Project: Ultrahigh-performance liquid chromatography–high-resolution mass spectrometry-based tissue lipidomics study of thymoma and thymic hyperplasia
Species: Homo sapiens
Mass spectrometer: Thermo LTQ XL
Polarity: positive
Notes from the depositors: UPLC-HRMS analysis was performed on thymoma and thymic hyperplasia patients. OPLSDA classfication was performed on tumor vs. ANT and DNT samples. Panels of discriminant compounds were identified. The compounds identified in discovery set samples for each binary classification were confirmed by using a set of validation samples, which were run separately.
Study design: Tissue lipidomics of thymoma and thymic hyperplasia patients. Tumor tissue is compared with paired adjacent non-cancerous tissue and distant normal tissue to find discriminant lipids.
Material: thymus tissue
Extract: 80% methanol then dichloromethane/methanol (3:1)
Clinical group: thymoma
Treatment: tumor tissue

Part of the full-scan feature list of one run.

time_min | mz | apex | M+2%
0.57 | 226.951 | 2.2e5 | -
0.57 | 262.237 | 2.1e5 | -
0.57 | 114.065 | 1.5e5 | -
0.57 | 310.912 | 1.4e5 | -
0.58 | 158.964 | 2.0e6 | -
0.58 | 132.101 | 1.8e6 | -
0.58 | 116.070 | 6.1e5 | -
0.58 | 218.211 | 5.8e5 | -
0.58 | 166.086 | 4.6e5 | -
0.58 | 112.086 | 1.4e5 | -
0.58 | 538.313 | 1.4e5 | -
0.58 | 123.055 | 9.7e4 | -
0.58 | 242.925 | 9.4e4 | -
0.60 | 425.136 | 6.4e6 | 3
0.60 | 409.162 | 1.2e6 | -
0.60 | 490.279 | 7.6e5 | 1
0.60 | 246.243 | 6.2e5 | -
0.60 | 106.950 | 2.0e5 | -
0.60 | 290.268 | 1.9e5 | -
0.60 | 190.911 | 1.2e5 | -
0.60 | 410.164 | 1.1e5 | -
0.60 | 147.076 | 1.1e5 | -
0.60 | 100.075 | 1.0e5 | -
0.61 | 104.106 | 8.9e6 | -
0.61 | 811.310 | 1.5e6 | 5
0.61 | 148.060 | 5.6e5 | 20
0.61 | 188.175 | 2.5e5 | -
0.61 | 175.119 | 1.3e5 | -
0.63 | 453.167 | 5.2e6 | 3
0.63 | 404.207 | 4.6e6 | 1
0.63 | 839.342 | 2.2e6 | 7
0.63 | 518.310 | 7.7e5 | 2
0.63 | 387.180 | 6.8e5 | -
0.63 | 126.102 | 2.3e5 | -
0.64 | 867.373 | 1.6e6 | 7
0.64 | 437.192 | 7.1e5 | 2
0.66 | 432.238 | 1.3e7 | 2
0.66 | 318.300 | 2.6e6 | 1
0.66 | 415.211 | 1.6e6 | 1
0.66 | 148.060 | 4.0e5 | -
0.66 | 362.326 | 3.6e5 | -
0.66 | 710.457 | 1.4e5 | 8
0.66 | 660.444 | 1.0e5 | -
0.66 | 846.438 | 8.9e4 | -
0.67 | 274.274 | 3.9e7 | 1
0.67 | 688.478 | 1.9e6 | 5
0.69 | 460.269 | 6.3e6 | 2
0.69 | 230.248 | 5.9e5 | -
0.69 | 644.449 | 1.3e5 | -
0.70 | 488.298 | 1.5e5 | -
0.70 | 316.284 | 8.9e4 | 20
0.71 | 286.310 | 1.7e5 | -
0.73 | 104.106 | 3.3e6 | -
0.73 | 162.112 | 2.6e5 | -
0.73 | 256.263 | 1.6e5 | -
0.74 | 272.259 | 7.5e5 | -
0.74 | 390.357 | 1.0e5 | -
0.76 | 302.305 | 1.9e6 | 1
0.76 | 346.331 | 8.1e5 | -
0.76 | 524.860 | 1.3e5 | -
0.76 | 568.385 | 1.1e5 | -
0.78 | 502.346 | 6.4e5 | -
0.78 | 524.360 | 4.6e5 | -
0.78 | 102.127 | 2.8e5 | -
0.78 | 546.373 | 2.6e5 | -
0.78 | 986.659 | 1.8e5 | 11
0.78 | 500.276 | 1.5e5 | -
0.78 | 280.263 | 1.4e5 | -
0.79 | 898.611 | 1.7e6 | 5
0.79 | 480.334 | 8.8e5 | -
0.79 | 341.316 | 7.1e5 | -
0.79 | 458.321 | 6.1e5 | -
0.79 | 942.636 | 5.9e5 | 7
0.79 | 831.486 | 5.5e5 | 5
0.79 | 875.511 | 3.2e5 | 9
0.79 | 343.331 | 2.5e5 | -
0.79 | 919.536 | 1.3e5 | -
0.81 | 810.559 | 4.8e6 | 6
0.81 | 854.585 | 3.2e6 | 5
0.81 | 296.258 | 1.1e6 | -
0.81 | 743.434 | 9.6e5 | 2
0.81 | 787.460 | 7.8e5 | 5
0.81 | 368.424 | 4.5e5 | -
0.81 | 568.338 | 2.8e5 | -
0.81 | 548.272 | 1.1e5 | -
0.82 | 722.506 | 8.5e6 | 5
0.82 | 766.532 | 6.5e6 | 7
0.82 | 526.292 | 5.0e6 | 2
0.82 | 566.320 | 1.6e5 | -
0.84 | 544.339 | 1.1e7 | 4
0.84 | 678.479 | 9.8e6 | 6
0.84 | 699.407 | 1.1e6 | 4
0.84 | 524.274 | 6.5e5 | -
0.84 | 494.324 | 3.5e5 | -
0.84 | 1027.575 | 2.7e5 | -
0.84 | 502.273 | 1.5e5 | -
0.85 | 634.452 | 1.1e7 | 6
0.85 | 590.426 | 1.0e7 | 4
0.85 | 655.381 | 1.2e6 | 4
0.85 | 1045.622 | 2.8e5 | 18
